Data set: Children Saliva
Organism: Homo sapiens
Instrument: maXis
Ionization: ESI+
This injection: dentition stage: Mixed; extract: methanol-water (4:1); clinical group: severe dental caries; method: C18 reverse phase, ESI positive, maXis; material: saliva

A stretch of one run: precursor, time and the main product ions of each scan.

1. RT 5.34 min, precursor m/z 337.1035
112.117 16
119.091 21
172.956 8
177.086 10
207.096 12
226.972 22
235.058 15
236.138 10
250.864 14
251.073 11
265.130 15
275.980 8
294.113 18
296.025 12
297.000 8
301.073 18
312.009 11
313.926 13
315.864 8
321.203 15
335.187 5
337.105 100

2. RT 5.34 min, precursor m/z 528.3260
183.178 3
184.178 3
196.886 3
198.871 2
216.121 3
216.892 3
217.100 2
234.959 3
240.232 100
241.237 16
242.242 2
279.158 3
308.808 3
310.882 3
319.226 2
357.167 2
409.260 3
444.050 3
445.013 3
452.960 3
455.723 3
528.326 20

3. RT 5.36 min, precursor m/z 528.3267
149.099 3
183.178 4
206.990 2
227.963 4
240.231 100
241.236 19
253.148 2
279.229 4
291.091 3
311.176 3
315.152 3
329.182 3
362.020 3
424.998 2
437.441 3
458.422 2
458.882 3
467.913 3
469.965 2
470.841 3
471.173 2
483.163 3

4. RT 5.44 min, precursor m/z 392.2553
143.044 22
149.018 26
171.008 23
177.085 20
190.963 20
191.074 25
207.101 25
207.138 23
208.098 23
277.850 28
283.271 22
297.932 19
308.202 100
309.887 23
311.150 22
329.177 73
330.206 30
349.955 28
369.169 21
370.191 20
383.753 32
392.259 91

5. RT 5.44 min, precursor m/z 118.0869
90.903 21
118.089 100

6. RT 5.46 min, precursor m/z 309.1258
117.092 12
128.013 14
133.075 13
141.953 12
179.049 15
182.986 12
183.985 13
197.132 16
221.038 20
227.067 27
235.043 14
245.082 18
247.211 15
263.095 51
266.103 13
267.842 21
268.104 23
269.095 13
285.845 14
286.109 100
287.109 34
292.206 14

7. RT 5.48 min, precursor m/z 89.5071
77.998 56
82.994 33
87.004 100
88.003 29

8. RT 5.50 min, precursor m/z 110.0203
77.999 27
82.932 4
86.004 4
87.003 65
88.906 2
90.009 6
90.899 2
93.040 5
96.009 13
98.014 7
98.893 2
98.951 1
98.974 1
99.014 38
99.041 2
99.104 1
99.945 8
100.935 1
102.014 4
103.855 2
110.019 100

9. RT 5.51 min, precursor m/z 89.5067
75.494 16
77.991 19
87.004 100

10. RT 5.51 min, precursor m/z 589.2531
126.994 4
186.020 3
203.056 3
244.918 4
247.049 5
287.023 4
311.013 36
313.011 35
314.017 4
315.009 6
327.230 7
331.020 51
332.022 5
333.026 8
373.153 3
499.209 100
500.213 29
501.220 12
571.237 8
572.242 4
573.234 4
589.257 40

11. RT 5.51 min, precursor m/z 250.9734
95.084 28
99.115 26
101.067 29
115.959 100
118.915 6
133.964 26
149.936 23
171.033 21
191.183 41
193.051 25
193.952 33
209.947 18
210.973 22
218.908 20
226.926 25
227.961 53
230.083 22
230.116 19
249.022 12

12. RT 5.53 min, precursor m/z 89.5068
78.500 28
79.001 29
82.997 30
83.497 22
87.005 100
